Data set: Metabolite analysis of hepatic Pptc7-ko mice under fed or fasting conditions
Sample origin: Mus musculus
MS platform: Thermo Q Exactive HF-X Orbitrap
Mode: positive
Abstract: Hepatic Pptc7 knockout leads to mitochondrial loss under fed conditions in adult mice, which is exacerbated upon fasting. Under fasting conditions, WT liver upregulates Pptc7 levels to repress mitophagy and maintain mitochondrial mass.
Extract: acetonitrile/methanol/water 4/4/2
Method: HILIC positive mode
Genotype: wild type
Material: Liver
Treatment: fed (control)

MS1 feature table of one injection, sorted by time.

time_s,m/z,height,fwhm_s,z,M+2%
413,106.0459,7.0e5,145,-,-
413,889.5263,6.8e5,17,-,-
413,539.2832,6.6e5,13,-,-
413,272.2942,6.6e5,29,-,-
413,231.1699,4.2e5,26,-,-
413,166.0972,3.6e5,10,-,-
413,314.2877,3.4e5,25,-,-
413,98.0716,9.6e5,4,-,-
413,200.9963,4.2e5,43,-,-
414,245.2665,3.8e5,30,-,-
414,144.1381,3.1e5,16,-,-
415,130.1589,2.0e6,68,-,-
415,160.0366,3.7e5,15,-,-
415,313.2842,1.7e6,22,-,-
415,303.1989,1.3e6,15,-,-
415,363.1617,5.2e5,12,-,-
415,564.8201,5.1e5,12,-,-
415,867.5413,3.6e5,7,-,-
416,138.0548,2.0e6,17,1,-
416,356.2785,4.2e5,14,-,-
417,261.1627,1.4e6,11,-,-
417,913.5275,1.3e6,13,1,28
417,865.5266,8.4e5,21,1,-
417,760.4592,6.6e5,7,2,-
417,454.2920,6.5e5,25,-,-
417,239.1055,4.4e5,15,-,-
417,542.8070,4.1e5,13,-,-
417,462.3935,4.0e5,12,-,-
417,502.2931,4.0e5,21,-,-
417,376.0466,3.7e5,5,-,-
417,890.5296,3.7e5,13,-,-
417,358.2063,3.6e5,11,-,-
417,518.8181,3.5e5,15,-,-
417,244.2631,2.1e6,42,-,-
417,113.1075,4.5e5,35,-,-
417,169.1333,4.3e5,14,-,-
417,214.2525,3.9e5,30,-,-
417,102.0341,3.6e5,14,-,-
417,170.0921,3.3e5,21,-,-
418,307.0433,2.7e6,7,1,7
